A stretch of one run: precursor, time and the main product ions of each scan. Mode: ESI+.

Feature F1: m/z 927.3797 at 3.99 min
strong (>30%): 927.3849
medium (5-30%): 867.3607 868.3776
weak (<5%): 81.0288 263.1461 369.1318 442.1795 447.2770 507.2463 509.2253 509.3263 627.2969 687.2709 807.3755

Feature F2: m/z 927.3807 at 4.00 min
strong (>30%): 927.3830
medium (5-30%): 807.3480 867.3710
weak (<5%): 251.1457 305.1935 365.2217 437.2005 453.0305 509.2097 562.2743 747.3125 808.3263 868.3687 869.3670

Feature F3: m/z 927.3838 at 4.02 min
strong (>30%): 927.3835
medium (5-30%): 867.3679 868.3647
weak (<5%): 131.0844 305.1876 425.2319 438.1956 490.1643 571.9860 627.2835 801.0504 807.3301 808.3425 869.3595

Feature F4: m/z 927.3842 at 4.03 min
strong (>30%): 927.3840
medium (5-30%): 867.3644 868.3655
weak (<5%): 261.1166 365.2553 408.2066 413.1320 549.7657 567.2583 700.0601 721.5961 733.8853 807.3401 925.5669

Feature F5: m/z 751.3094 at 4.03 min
strong (>30%): 437.1909 438.1959
weak (<5%): 115.9538 135.0403 179.0175 337.1083 391.0372 466.1717 492.2361 553.9300 579.3038 681.6525 696.5625 748.4524

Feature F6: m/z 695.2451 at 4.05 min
strong (>30%): 381.1293
medium (5-30%): 335.2120 337.1098 382.1390 692.2946 693.3206
weak (<5%): 163.1079 338.1007 362.0797 381.0293 383.1912 557.2030 666.2710 692.3895

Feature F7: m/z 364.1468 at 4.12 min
strong (>30%): 135.1159 153.0799 189.1089 208.9879 219.0034 243.1016 254.0937 265.1063 317.0508 319.1407 341.1360 359.1523 359.2156 362.1489

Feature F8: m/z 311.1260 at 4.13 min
strong (>30%): 311.1269
medium (5-30%): 142.9362 249.2217 277.2142 293.1978
weak (<5%): 87.0402 109.0997 123.1077 149.0567 163.1441 164.0993 266.1664 272.0696 275.2085

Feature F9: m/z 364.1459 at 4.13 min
strong (>30%): 123.0376 136.9125 147.0056 163.0633 192.8860 221.1527 230.1093 230.9001 300.1607 321.1474 335.6647 341.1207 345.2768 359.1456

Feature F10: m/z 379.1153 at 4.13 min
strong (>30%): 379.1126
medium (5-30%): 99.0829 142.9356 149.0545 188.0356 257.0842 311.1207 312.1211 325.0954 329.7195 337.1248 377.0716 377.2290 377.3107

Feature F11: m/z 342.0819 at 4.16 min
strong (>30%): 105.0290 149.0558 283.0255
medium (5-30%): 106.0321 150.0622 163.0731 220.9926 238.9988 265.0151 281.0296 284.0271 285.0273 340.1051 342.0823

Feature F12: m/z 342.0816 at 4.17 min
strong (>30%): 105.0295 149.0567 283.0251
medium (5-30%): 106.0329 150.0619 182.9750 220.9894 239.0014 265.0159 266.0202 267.0154 281.0314 284.0255 342.0812

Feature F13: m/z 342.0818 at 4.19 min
strong (>30%): 105.0286 149.0567 283.0246
medium (5-30%): 106.0316 150.0586 163.0710 182.9710 212.9831 238.9989 265.0152 281.0300 284.0256 340.1117 342.0834

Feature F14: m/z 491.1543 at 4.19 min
strong (>30%): 334.0955
medium (5-30%): 335.0995 475.1059
weak (<5%): 149.0564

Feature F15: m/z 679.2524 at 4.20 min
strong (>30%): 337.1036 365.1367 366.1374
medium (5-30%): 209.1308 338.1081 339.1089 363.1179 450.2281 677.4389
weak (<5%): 123.1114 223.1740 385.2260 439.2003 677.3406

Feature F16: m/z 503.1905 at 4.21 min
strong (>30%): 149.0568
medium (5-30%): 150.0575 193.0815 293.0952 337.1266 343.9183
weak (<5%): 102.0649 105.0359 133.0809 249.1514 317.1540 338.1288 459.1188 501.3242

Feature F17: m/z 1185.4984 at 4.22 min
strong (>30%): 1185.4963
medium (5-30%): 1125.4597
weak (<5%): 182.0621 197.1322 391.0732 504.2831 795.1679 861.9559 945.4156 1065.4438 1066.4365 1127.8811 1181.5624 1183.4756

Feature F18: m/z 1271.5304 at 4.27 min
strong (>30%): 1271.5282
medium (5-30%): 1212.5060
weak (<5%): 269.1472 489.3263 769.2736 837.8069 884.1518 1047.1722 1092.4473 1151.4779 1211.4048 1211.5048 1267.5854 1269.5117

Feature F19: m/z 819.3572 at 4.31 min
strong (>30%): 819.3552
medium (5-30%): 363.2234 443.0859 505.3192 530.5110 539.3086 577.2473 604.3475 647.7604 730.8372 759.2985 760.3546 788.3127 815.4156

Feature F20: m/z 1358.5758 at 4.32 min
strong (>30%): 1358.5751
medium (5-30%): 1237.5198 1238.5193 1297.5320 1299.5773
weak (<5%): 398.2621 1018.8489 1127.5211 1177.4668 1235.8815 1237.4779 1255.0945 1298.5229 1298.5756

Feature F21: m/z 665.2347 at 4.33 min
strong (>30%): 337.1042 351.1198 352.1234
medium (5-30%): 308.1680 338.1079 663.4124
weak (<5%): 257.8163 288.1591 325.9954 405.1101 470.2775 538.1287 587.2397 589.8013

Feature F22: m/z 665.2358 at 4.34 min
strong (>30%): 337.1031 351.1208
medium (5-30%): 338.1081 352.1222
weak (<5%): 151.1092 333.1928 339.1057 396.2773 459.2258 575.7559 614.0541 662.3760 663.4254

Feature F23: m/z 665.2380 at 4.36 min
strong (>30%): 337.1036 351.1190
medium (5-30%): 338.1080 347.2087 352.1234 505.7534 548.7597 663.4233
weak (<5%): 257.1462 322.6954 428.2073 494.7641 628.3781 662.3608

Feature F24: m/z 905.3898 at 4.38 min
strong (>30%): 905.3834
medium (5-30%): 200.9832 332.1653 388.7267 435.1409 442.1429 483.2808 489.3182 644.0418 785.3657 838.5802 845.3750 851.3002 903.6248

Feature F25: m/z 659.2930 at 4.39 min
strong (>30%): 345.1799
medium (5-30%): 161.0948 168.1055 188.0930 251.0653 254.1556 265.1485 337.1091 346.1801 351.2123 448.2268 475.9996 591.4752 598.8068

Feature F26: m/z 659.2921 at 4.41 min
strong (>30%): 337.1073 345.1813
medium (5-30%): 125.0918 217.0525 326.6728 335.1024 346.1837 413.2173 454.0973 455.2248 479.1533 543.0016 604.6547 657.3568

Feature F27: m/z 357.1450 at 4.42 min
strong (>30%): 357.1454
medium (5-30%): 95.0793 125.0918 160.0097 161.0492 168.1044 233.0764 248.1154 263.9047 265.2480 300.2604 333.1911 355.2735 355.3479

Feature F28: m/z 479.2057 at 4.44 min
strong (>30%): 479.2039
medium (5-30%): 149.0578 476.3142 477.2808 477.3196
weak (<5%): 102.0632 189.1163 290.1418 325.1088 349.1129 409.2814 459.0647 461.0853 474.2679

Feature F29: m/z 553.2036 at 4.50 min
strong (>30%): 553.2055
medium (5-30%): 133.0865 149.0580 193.0894 551.3150 551.5642
weak (<5%): 121.0625 124.0784 140.0715 173.0750 177.1118 257.1524 333.0907 530.9844

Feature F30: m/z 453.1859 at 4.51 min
strong (>30%): 453.1877
weak (<5%): 89.0589 105.0298 133.0879 154.9377 190.0892 279.2347 311.2764 323.0409 337.0993 417.3164 435.2939 435.3448 451.1674

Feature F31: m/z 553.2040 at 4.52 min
strong (>30%): 553.2034
medium (5-30%): 333.0923 551.3171 551.5716 551.6509
weak (<5%): 133.0814 149.0574 177.1071 334.0948 431.1644 533.0468 549.9949 550.0637 550.3137

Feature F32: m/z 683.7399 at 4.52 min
strong (>30%): 683.7349
medium (5-30%): 133.0820 144.0765 177.1100 254.1437 337.1127 338.1104 339.1068 365.1388 366.1373 680.4642 681.3832 681.7510 682.0757

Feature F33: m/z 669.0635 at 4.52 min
strong (>30%): 669.0608
medium (5-30%): 133.0815 333.7163 666.7141 667.0718 667.4018
weak (<5%): 89.0546 121.0623 144.0746 165.0924 177.1166 232.1299 291.2307 667.1877

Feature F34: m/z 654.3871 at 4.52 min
strong (>30%): 337.1068 654.3823
medium (5-30%): 89.0541 133.0814 166.0883 177.1106 188.1011 254.1422 353.1799 365.1419 651.3212 652.0424 652.3824 652.7230

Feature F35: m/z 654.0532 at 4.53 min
strong (>30%): 654.0497
medium (5-30%): 133.0826 177.1084 652.0464 652.3937
weak (<5%): 144.0720 146.0914 199.1245 210.1143 232.1337 291.2297 333.7142 335.1662 646.7261

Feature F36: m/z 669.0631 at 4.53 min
strong (>30%): 669.0591
medium (5-30%): 89.0542 133.0838 661.4084 666.7194 667.0574 667.3980
weak (<5%): 124.0757 144.0737 276.1540 311.1991 451.2390 495.2536 666.4190

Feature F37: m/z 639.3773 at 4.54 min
strong (>30%): 639.3746
medium (5-30%): 89.0533 133.0831 637.3696 637.7087
weak (<5%): 102.0617 144.0725 166.0874 177.1076 210.1125 232.1298 254.1376 407.2047 636.4385

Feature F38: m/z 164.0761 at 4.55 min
strong (>30%): 105.0289 164.0756
medium (5-30%): 106.0329

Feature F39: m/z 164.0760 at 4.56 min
strong (>30%): 105.0292 164.0756
medium (5-30%): 106.0319

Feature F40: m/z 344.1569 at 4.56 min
strong (>30%): 163.0726
medium (5-30%): 105.0290 164.0762

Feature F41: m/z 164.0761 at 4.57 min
strong (>30%): 105.0295 164.0759
medium (5-30%): 106.0329

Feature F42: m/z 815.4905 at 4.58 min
strong (>30%): 815.4872
medium (5-30%): 177.1089 812.4807 813.0018 813.5060
weak (<5%): 89.0548 133.0823 155.0960 209.1145 221.1360 247.2043 265.1646 291.2300 407.2010

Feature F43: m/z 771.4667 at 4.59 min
strong (>30%): 771.4609
medium (5-30%): 133.0824 768.4504 768.9785 769.4800
weak (<5%): 89.0555 155.0964 177.1100 199.1219 221.1371 243.1464 247.2045 265.1654 291.2341

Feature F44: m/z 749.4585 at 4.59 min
strong (>30%): 749.4476
medium (5-30%): 133.0823 177.1097 746.9600 747.4690
weak (<5%): 87.0382 89.0548 199.1243 221.1378 243.1489 247.2032 265.1638 291.2300 746.4412

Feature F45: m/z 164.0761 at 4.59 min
strong (>30%): 105.0291 164.0768
medium (5-30%): 106.0328

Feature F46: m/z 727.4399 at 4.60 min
strong (>30%): 727.4343
medium (5-30%): 133.0820 177.1099 724.9545 725.4559
weak (<5%): 89.0547 199.1229 221.1372 243.1500 247.2023 265.1629 291.2321 716.4418 724.4233

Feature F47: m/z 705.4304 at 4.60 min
strong (>30%): 365.1352 705.4215
medium (5-30%): 366.1391
weak (<5%): 133.0822 367.1399 702.9387 703.4444

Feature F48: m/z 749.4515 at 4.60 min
strong (>30%): 749.4477
medium (5-30%): 746.9668 747.4713
weak (<5%): 89.0536 133.0824 177.1096 221.1362 243.1510 247.2036 265.1646 291.2322 738.4642 738.9632 746.4373

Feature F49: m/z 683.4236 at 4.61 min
strong (>30%): 89.0556 133.0824 177.1092 199.1237 221.1379 291.2299 365.1358 366.1392 680.3990 680.9275 681.4269
medium (5-30%): 243.1511 247.2023 265.1630

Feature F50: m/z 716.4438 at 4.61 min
strong (>30%): 89.0551 133.0832 144.0746 177.1093 188.1010 210.1166 247.2043 254.1431 291.2297 298.1663 355.2250 713.4059 713.9117 716.4446

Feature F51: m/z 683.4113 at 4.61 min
strong (>30%): 683.4079
medium (5-30%): 680.9274 681.4312
weak (<5%): 89.0547 133.0821 177.1090 221.1351 243.1500 265.1638 291.2289 365.1360 366.1401 672.4202 680.3978

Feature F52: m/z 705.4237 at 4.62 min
strong (>30%): 705.4213
medium (5-30%): 365.1350 702.9385 703.4475
weak (<5%): 89.0553 133.0841 177.1096 188.1004 221.1357 247.2054 291.2309 366.1394 407.2029 702.4130

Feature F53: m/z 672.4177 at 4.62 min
strong (>30%): 89.0550 133.0821 166.0889 177.1098 188.0999 232.1312 291.2305 311.2006 333.2129 669.3821 669.8854 670.3880 672.4144
medium (5-30%): 276.1559

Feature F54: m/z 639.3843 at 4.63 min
strong (>30%): 639.3821
medium (5-30%): 636.9014 637.4023
weak (<5%): 89.0548 133.0831 155.0952 166.0878 177.1105 199.1226 221.1364 243.1506 291.2305 628.3923 636.3725

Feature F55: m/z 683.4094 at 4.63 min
strong (>30%): 683.4090
medium (5-30%): 133.0820 680.9293 681.4343
weak (<5%): 87.0388 89.0553 155.0979 177.1101 221.1400 243.1492 291.2313 365.1340 672.4220 680.3970

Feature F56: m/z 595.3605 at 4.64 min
strong (>30%): 595.3558
weak (<5%): 89.0548 133.0821 155.0962 165.0892 177.1098 199.1237 221.1389 243.1488 247.2041 291.2320 592.3421 592.8747 593.3705

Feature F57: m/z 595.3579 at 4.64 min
strong (>30%): 595.3560
weak (<5%): 89.0550 133.0831 155.0954 177.1096 199.1244 221.1363 243.1518 247.2055 291.2329 584.3652 592.3474 592.8702 593.3776

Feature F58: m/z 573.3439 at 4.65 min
strong (>30%): 573.3428
weak (<5%): 89.0557 133.0829 165.0889 166.0883 177.1102 199.1216 221.1369 265.1614 291.2308 570.3344 570.8600 570.9981 571.3640

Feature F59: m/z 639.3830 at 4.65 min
strong (>30%): 639.3825
medium (5-30%): 636.9016 637.4021
weak (<5%): 89.0546 121.0575 133.0840 177.1098 199.1222 221.1376 247.2077 291.2322 628.3949 628.8989 636.3813

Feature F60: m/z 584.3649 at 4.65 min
strong (>30%): 89.0550 133.0825 166.0902 188.1025 291.2295 581.3328 581.8313 582.3347
medium (5-30%): 85.0950 144.0752 210.1168 254.1419 311.1996 451.2312

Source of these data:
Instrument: maXis
Run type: blank
Title: DrugMetabolism
Repository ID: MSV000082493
